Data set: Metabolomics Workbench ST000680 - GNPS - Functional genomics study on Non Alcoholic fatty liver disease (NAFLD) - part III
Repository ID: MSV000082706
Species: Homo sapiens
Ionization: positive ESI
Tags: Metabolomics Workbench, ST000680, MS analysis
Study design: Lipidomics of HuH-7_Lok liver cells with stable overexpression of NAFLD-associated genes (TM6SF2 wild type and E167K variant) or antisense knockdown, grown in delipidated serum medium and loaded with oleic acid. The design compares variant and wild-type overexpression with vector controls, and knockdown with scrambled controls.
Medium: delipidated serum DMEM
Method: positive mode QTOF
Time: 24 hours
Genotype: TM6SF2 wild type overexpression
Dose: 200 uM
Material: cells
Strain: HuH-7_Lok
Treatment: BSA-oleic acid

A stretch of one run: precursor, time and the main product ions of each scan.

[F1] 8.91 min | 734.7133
734.7146 100
184.0734 16
633.6396 9
59.0625 8
463.3787 8
491.4039 4
547.4645 4
519.4427 4
658.6582 3
547.4848 3

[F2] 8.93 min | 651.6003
633.6385 100
264.2688 33
265.2720 26
615.6288 18
282.2797 6
283.2824 5
603.6292 5
252.2682 4
632.6363 3
253.2709 3

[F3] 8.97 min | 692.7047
692.6995 100
414.2704 48
413.2683 31
301.1404 15
657.5851 15
674.6705 12
302.1451 10
369.3375 7
59.0629 6
577.5128 6

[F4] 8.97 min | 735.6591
630.5549 100
410.3366 76
409.3317 61
436.3509 56
435.3464 39
438.3708 29
602.5218 27
464.3821 22
718.6073 21
548.4766 20

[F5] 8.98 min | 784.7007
551.5038 100
184.0721 91
699.5934 14
493.4282 13
313.2769 12
726.5956 6
523.4700 5
725.5159 4
767.6688 4

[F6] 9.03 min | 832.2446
832.2390 100
355.0695 16
281.0486 7
221.0829 4
415.0339 3
341.0192 3
429.0928 3
503.1064 3
184.0742 1
503.1316 1

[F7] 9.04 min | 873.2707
873.2627 100
184.0710 11
575.5007 7
838.6953 5
59.0629 4
577.5090 4
549.4968 3
573.4708 3
573.4949 3
786.6055 2

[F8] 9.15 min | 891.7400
856.7482 100
602.5220 37
576.5052 34
574.4894 33
874.7565 20
575.4980 19
601.5190 18
573.4886 18
604.5356 12
838.7349 8

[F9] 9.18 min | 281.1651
151.0283 100
150.0263 86
149.0231 52
281.1671 23
207.0918 17
206.0890 8
121.0284 4
122.0322 3
123.0339 3
93.0331 1

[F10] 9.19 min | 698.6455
698.6428 100
663.6163 53
425.3817 19
681.6205 14
424.3847 10
407.3693 9
314.2752 8
313.2749 7
481.4254 7
467.4085 7

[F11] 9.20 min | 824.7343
824.7333 100
551.4653 31
537.4816 16
579.5043 16
577.5204 16
565.4859 11
523.4703 7
563.5084 7
549.4856 6
807.7181 5

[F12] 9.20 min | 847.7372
847.7447 100
575.5047 40
830.7302 21
547.4725 17
829.7328 10
760.5859 8
573.4880 6
789.6202 5
577.5183 5
576.5081 5

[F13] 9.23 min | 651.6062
633.6352 100
651.6136 94
640.6306 38
264.2680 24
265.2740 17
615.6221 12
640.6030 9
282.2891 9
369.3524 7
634.6184 5

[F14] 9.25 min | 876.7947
577.4870 100
575.5038 63
605.5125 54
841.7295 51
603.5356 42
589.5178 18
601.5196 17
859.7385 15
591.5078 14
576.5073 14

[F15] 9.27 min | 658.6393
640.6308 100
658.6484 19
360.3523 13
369.3561 1

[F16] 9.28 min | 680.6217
680.6219 100
663.4546 21
662.6708 12
607.3915 7
551.3282 4
495.2656 4
293.3037 1
644.6633 1
265.2706 1
439.2060 1

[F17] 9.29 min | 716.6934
699.5840 100
575.5078 81
59.0630 70
661.5986 36
609.2458 27
575.4794 24
699.6223 20
681.5585 16
341.3094 11
601.5355 11

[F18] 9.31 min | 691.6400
413.2665 100
301.1398 35
409.3806 8
259.2430 2
217.1929 2
135.1140 1
327.3044 1
383.3341 1
285.2588 1
299.2804 1

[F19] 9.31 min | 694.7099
579.5337 100
694.7177 50
677.5114 4
659.5886 4
339.2920 4
59.0629 3
415.2731 3
659.6176 2
369.3504 2
416.2695 2

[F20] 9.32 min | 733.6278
733.6365 100
184.0738 79
185.0750 21
370.3525 17
369.3540 11
715.6325 9
716.5831 8
592.5594 7
601.5174 6
603.5493 4

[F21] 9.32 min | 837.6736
578.5211 100
564.4722 71
538.4548 59
550.4885 52
577.5216 40
563.4659 38
537.4540 34
566.4867 30
549.4888 30
820.7116 17

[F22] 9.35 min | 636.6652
636.6631 100
618.6577 24
268.2997 17
601.5170 6
368.3890 6
286.3109 4
337.2707 4
313.2751 3
339.2870 2
619.5472 2

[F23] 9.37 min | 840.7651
551.5024 100
840.7589 87
549.4883 83
823.7408 23
805.7289 13
567.4877 10
566.4853 8
579.5303 6
521.4539 5
553.5097 4

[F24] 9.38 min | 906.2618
906.2578 100
429.0911 15
355.0685 10
603.5357 6
589.5139 5
341.0165 5
221.0816 4
871.7773 3
889.7634 3
575.5038 3

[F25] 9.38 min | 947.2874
947.2810 100
59.0624 4
911.7952 2
617.5418 2
603.5158 1
88.1161 1
665.4794 1

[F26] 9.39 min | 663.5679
607.3904 100
551.3279 82
495.2653 73
439.2070 20
663.5738 20
383.1392 7
645.6594 5
369.3475 3
327.0781 3
339.2953 3

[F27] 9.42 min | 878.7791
878.7715 100
603.5344 39
579.4739 32
843.7372 17
591.5294 15
577.5153 13
589.5161 9
861.7458 9
605.5201 9
561.4881 7

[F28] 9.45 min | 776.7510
522.5231 100
505.4216 85
758.7303 72
494.4911 46
477.3906 45
479.4079 42
533.4552 40
519.4405 30
540.5317 30
491.4070 27

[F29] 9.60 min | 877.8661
577.5183 100
877.8649 62
604.5361 47
578.5151 45
603.5348 36
795.6479 33
859.7711 23
605.5449 15
860.7470 12
575.5035 11

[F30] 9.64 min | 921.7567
604.5380 100
921.7570 69
603.5341 51
886.7936 42
904.8041 19
632.5666 5
606.5472 5
576.5044 4
605.5464 3
622.5447 3

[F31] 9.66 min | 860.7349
860.7445 100
575.5051 33
549.4892 29
577.5218 27
843.7087 13
547.4706 7
339.2904 4
88.1133 4
561.4506 3
573.4900 3

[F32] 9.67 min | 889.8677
889.8656 100
604.5380 60
872.7424 39
630.5578 36
578.5250 36
590.4895 35
603.5368 28
577.5189 24
576.5072 18
550.4937 17

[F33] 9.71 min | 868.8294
579.5358 100
549.4883 43
577.5181 26
851.7477 25
595.5223 11
522.4592 10
594.5196 10
523.4634 9
833.7534 8
551.5045 6

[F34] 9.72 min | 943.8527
908.7783 100
620.5315 82
644.5342 58
926.7832 55
604.5380 53
619.5282 44
603.5320 29
643.5305 26
628.5356 24
618.5161 21

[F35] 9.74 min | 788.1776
184.0730 100
185.0794 11
771.6795 9
603.5392 9
124.9977 4
519.4371 4

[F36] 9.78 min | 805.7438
523.5280 100
787.7739 64
522.5240 59
541.5385 41
534.4597 38
540.5355 24
562.4910 22
536.4756 21
533.4578 20
548.4728 19

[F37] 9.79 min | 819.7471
548.4736 100
550.4833 80
549.4797 74
547.4689 61
802.6955 28
576.5016 26
546.4569 25
520.4381 23
574.4936 18
519.4344 15

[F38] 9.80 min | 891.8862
891.8812 100
578.5204 12
88.1128 10
577.5187 7
592.5016 7
804.7802 7
604.5370 6
874.7581 6
591.5021 4
547.4766 3

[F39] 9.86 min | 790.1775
521.4587 100
547.4654 28
545.4507 23
519.4300 21
184.0710 18
519.4608 15
772.7699 15
549.4714 14
517.4233 12
491.4281 8

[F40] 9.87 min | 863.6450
578.5228 100
577.5169 51
88.1130 40
550.4910 40
549.4852 25
846.7288 14
576.5057 13
575.5020 5
590.4889 5
89.1164 5

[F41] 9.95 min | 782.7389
509.4485 100
511.4642 93
510.4593 89
537.4808 82
523.4598 77
508.4420 71
522.4601 68
536.4776 55
482.4297 51
565.5120 50

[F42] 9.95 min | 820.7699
549.4790 100
548.4748 78
577.5093 69
521.4493 54
576.5067 51
551.4946 48
520.4437 45
550.4908 43
547.4693 40
523.4631 40

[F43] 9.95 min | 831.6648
562.4906 100
561.4836 51
576.5073 35
560.4762 32
546.4587 20
574.4898 19
532.4451 17
575.4972 16
814.7034 16
564.5019 16

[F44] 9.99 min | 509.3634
509.3658 100
197.0792 38
491.3411 11
477.3477 5
507.8370 4
147.1208 4
149.1329 3
491.3815 3
299.1789 3
251.1267 3

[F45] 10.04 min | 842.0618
573.4894 100
575.5115 63
571.4733 32
545.4526 29
519.4380 29
551.5135 27
88.1147 23
825.6671 22
823.7154 18
543.4473 18

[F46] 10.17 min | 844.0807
575.5001 100
573.4914 46
521.4511 26
545.4536 23
577.5117 13
547.4869 11
547.4644 10
827.7202 9
842.0654 9
311.2570 8

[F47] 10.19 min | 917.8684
88.1131 100
604.5378 67
603.5345 33
900.7712 19
606.5560 13
89.1167 11
618.5217 8
605.5464 7
578.5203 5
577.5195 3

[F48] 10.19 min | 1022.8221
1022.8176 100
677.5468 14
675.5414 4
699.5237 3
1005.7821 3
1005.8246 3
647.4980 2
701.5576 2
649.5298 2
879.7728 2

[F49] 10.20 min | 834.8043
535.4714 100
563.5029 91
575.5032 68
549.4877 65
561.4879 44
603.5353 41
589.5198 40
547.4729 22
577.5198 15
537.4900 15

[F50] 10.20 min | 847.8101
576.5054 100
548.4750 84
550.4900 76
575.5026 71
604.5373 66
547.4717 63
578.5217 58
549.4865 54
574.4913 51
577.5190 34

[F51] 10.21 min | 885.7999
576.5058 100
562.4905 83
868.7462 67
575.5031 58
614.5216 53
561.4868 50
586.4908 47
616.5379 38
600.5054 24
564.5056 24

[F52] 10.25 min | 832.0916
813.7129 100
549.4709 92
547.4771 82
575.5098 68
313.2775 47
355.0745 41
603.5535 32
577.4985 32
574.4905 31
535.4642 30

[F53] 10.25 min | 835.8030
564.5071 100
536.4756 78
550.4922 60
563.5035 51
562.4922 50
576.5082 48
535.4722 47
549.4887 32
578.5221 30
561.4888 25

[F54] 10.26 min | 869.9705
601.5221 100
575.5067 99
561.4932 87
589.5181 82
603.5275 81
587.5007 65
563.5032 59
615.5454 51
615.5272 31
599.4917 30

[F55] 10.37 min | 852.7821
852.7856 100
579.5209 18
578.5128 14
580.5286 13
552.4972 13
551.4926 11
553.4988 8
581.5288 7
577.5096 6
550.4888 5

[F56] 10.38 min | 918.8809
613.8932 100
614.8968 46
88.1132 40
612.8870 8
605.5482 6
603.5347 3
575.5035 3
615.9015 2
576.5029 1
604.5464 1

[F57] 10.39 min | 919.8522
919.8511 100
614.8959 29
88.1131 17
613.8884 15
615.9003 8
89.1164 2
606.5526 1
605.5433 1
577.5123 1
902.7863 1

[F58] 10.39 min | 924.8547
601.5182 100
625.5185 67
603.5338 65
907.7748 57
627.5343 49
655.5654 28
577.5193 28
575.5035 25
339.2894 21
653.5505 14

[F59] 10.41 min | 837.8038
564.5069 100
538.4906 79
578.5223 72
563.5030 50
537.4868 46
550.4915 32
577.5181 32
566.5220 25
552.5067 19
592.5391 18

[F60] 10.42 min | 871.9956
603.5526 100
603.5215 86
577.5242 66
601.5120 61
855.7263 57
575.5098 51
600.5129 38
548.4740 37
547.4894 37
601.5350 36

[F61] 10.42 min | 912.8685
603.5349 100
589.5195 98
613.5191 73
895.7786 40
627.5354 29
339.2901 17
615.5325 12
894.8649 11
641.5518 10
575.5014 9

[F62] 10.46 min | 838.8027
565.5103 100
564.5102 75
539.4968 52
538.4899 50
579.5276 42
551.4946 42
578.5212 36
566.5175 32
553.5108 31
567.5268 31

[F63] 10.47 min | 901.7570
602.5216 100
578.5206 97
604.5362 92
577.5176 79
601.5179 77
884.7778 76
603.5339 68
628.5375 55
630.5538 43
576.5068 38

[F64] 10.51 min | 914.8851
615.5336 100
603.5338 56
589.5181 27
897.7905 25
629.5497 24
617.5477 13
591.5336 12
601.5165 10
577.5161 7
563.5030 6

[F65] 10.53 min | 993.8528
908.7954 100
976.7240 66
933.7322 65
908.7527 53
957.7347 33
59.0644 29
603.5134 17

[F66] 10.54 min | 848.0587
576.5012 100
575.4928 64
550.5109 31
549.5023 31
574.5010 20
551.4976 20
551.5256 20
577.5185 16
548.4911 16
604.5356 12

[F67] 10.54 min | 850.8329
577.5182 100
551.5030 76
549.4880 16
579.5340 11
605.5516 8
833.7614 3
239.2369 3
313.2730 2
265.2522 2
848.0724 2

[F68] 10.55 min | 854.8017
854.7949 100
580.5287 18
579.5253 17
581.5328 15
554.5095 12
553.5061 12
552.5026 7
577.5192 7
555.5172 7
551.4988 6

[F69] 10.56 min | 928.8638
605.5424 100
604.5389 99
629.5474 91
603.5347 59
628.5372 50
911.7980 42
627.5334 13
339.2906 11
340.2938 9
289.2502 7

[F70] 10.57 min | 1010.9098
1010.9034 100
102.1303 17
876.7952 8
88.1151 6
603.5233 4
909.7816 2
604.5374 2
603.5338 2
577.4972 2
876.7697 1

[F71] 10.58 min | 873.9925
603.5276 100
591.5349 86
604.5504 59
575.4875 50
577.5283 41
576.5120 41
601.5030 37
602.5167 33
574.4810 27
575.5137 23

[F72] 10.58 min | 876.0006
577.5184 100
603.5333 50
576.5026 18
575.5018 13
604.5385 9
605.5533 6
578.5216 5
551.5056 5
602.5225 3
552.5065 3

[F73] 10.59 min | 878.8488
579.5262 100
578.5231 97
605.5434 58
604.5397 49
577.5183 40
603.5363 14
607.5579 9
861.7838 8
606.5544 7
576.5063 6

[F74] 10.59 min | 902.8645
603.5322 100
885.7902 33
577.5176 24
629.5497 21
605.3286 13
604.5706 11
604.9529 9
605.5201 9
339.2896 8
265.2520 8

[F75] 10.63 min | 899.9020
577.5188 100
576.5017 82
603.5352 52
575.5043 51
601.5113 38
600.5143 26
882.7520 24
628.5375 22
883.7714 20
339.2934 20

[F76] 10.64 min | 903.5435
603.5323 100
604.5362 97
578.5211 36
630.5527 33
577.5175 30
886.7936 29
629.5499 21
606.5486 17
602.5225 10
605.5514 10

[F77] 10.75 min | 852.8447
579.5352 100
551.5038 78
607.5662 4
239.2370 2
565.5217 2
850.0847 1
523.4738 1

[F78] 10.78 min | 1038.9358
1038.9382 100
102.1284 9
88.1107 4
937.8122 3
904.8570 3
978.7847 3
604.5346 2
904.8245 1
937.8447 1

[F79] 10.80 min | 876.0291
576.5076 100
604.5399 58
577.5195 47
575.5022 46
603.5351 38
578.5240 20
602.5250 15
601.5146 8
858.7723 7
339.2931 6

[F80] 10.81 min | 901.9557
603.5352 100
602.5198 84
604.5381 43
578.5219 40
601.5235 33
577.5219 27
628.5404 12
630.5571 10
629.5497 9
575.4979 7

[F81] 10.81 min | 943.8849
644.5723 100
926.8304 78
642.5536 59
620.5707 57
643.5668 51
606.5549 51
592.5380 46
656.5700 41
619.5671 30
605.5506 30

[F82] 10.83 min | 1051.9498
1051.9375 100
88.1123 13
1034.7134 4
1016.8464 4
935.8420 3
909.7614 2
909.8052 2
1000.8713 1
984.7990 1
89.0725 1

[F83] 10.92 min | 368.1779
88.1145 100
89.1166 39
215.1785 24
259.2367 23
233.2277 17
175.1403 14
119.0845 8
95.0824 4

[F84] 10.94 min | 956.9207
657.5807 100
605.5494 83
655.5654 79
939.8381 68
633.5815 60
629.5500 43
631.5663 40
603.5349 33
683.5973 29
687.6280 24

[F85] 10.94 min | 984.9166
967.8623 100
685.6056 71
684.6025 56
632.5692 33
657.5743 32
633.5743 31
683.5938 26
656.5710 24
661.6028 24
660.6023 22

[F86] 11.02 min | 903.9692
604.5381 100
603.5344 54
886.7928 6
578.5190 4
630.5542 3
605.5519 2
577.5187 2
265.2533 2
606.5547 1
629.5522 1

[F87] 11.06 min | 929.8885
630.5544 100
604.5408 53
629.5504 48
603.5338 31
912.8140 23
606.5537 12
605.5533 7
578.5217 7
656.5704 7
631.5669 4

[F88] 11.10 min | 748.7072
370.3549 100
371.3575 62
369.3532 55
731.6681 8
244.2146 3
161.1307 2
184.0740 2
147.1161 2
288.2744 2
671.3798 2

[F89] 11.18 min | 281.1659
151.0275 100
150.0259 71
149.0222 55
281.1631 23
207.0910 18
206.0887 8
122.0317 4
205.0823 4
121.0299 4
239.1309 3

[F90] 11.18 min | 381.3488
102.1275 100
103.1306 44
381.3514 30
299.2680 3
217.2029 3
311.2786 3
60.0839 3
299.2830 3
173.1328 2
191.1799 2

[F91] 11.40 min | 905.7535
606.5511 100
605.5473 64
604.5363 58
603.5337 24
578.5234 13
632.5695 11
888.8120 7
577.5110 6
631.5616 4
592.5396 3

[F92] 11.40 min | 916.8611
603.5336 100
575.5004 42
617.5527 25
593.5818 6
577.5212 5
591.5341 5
643.5900 4
647.6265 4
631.5687 4
629.5545 3

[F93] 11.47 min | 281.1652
151.0282 100
150.0264 75
149.0229 50
281.1650 23
207.0917 18
206.0927 5
121.0284 4
205.0865 4
122.0303 3
123.0325 3

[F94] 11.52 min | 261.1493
201.0647 100
98.9790 51
184.1487 43
142.0278 28
160.0394 20
113.0639 8
98.9714 8

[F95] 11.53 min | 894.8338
894.8232 100
621.5613 42
595.5446 28
623.5749 23
649.5920 14
369.3524 10
620.5930 4
367.3341 4
257.2227 2
622.6143 2

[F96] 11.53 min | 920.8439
920.8455 100
621.5601 90
649.5893 24
623.5743 21
369.3521 7
647.5679 4
903.8192 3
367.3347 3
647.5936 2
619.5723 2

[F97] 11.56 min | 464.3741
464.3697 100
74.0977 66
341.0108 13
207.0347 7
88.1123 5
447.3974 3
429.2986 2

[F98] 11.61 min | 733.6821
733.6841 100
184.0721 25
369.3483 15
367.3360 11
445.4077 5
185.0765 4
301.2856 3
607.5520 2
215.1768 2
593.5323 2

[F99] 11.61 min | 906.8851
607.5609 100
605.5483 91
606.5496 60
633.6066 58
604.5372 32
635.6377 22
577.5145 20
603.5430 10
578.5177 10
607.6128 10

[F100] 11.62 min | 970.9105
647.6285 100
671.6329 50
603.5389 29
953.8770 24
697.6489 21
627.5330 16
699.6707 14
619.6007 10
369.3519 7
621.6254 7
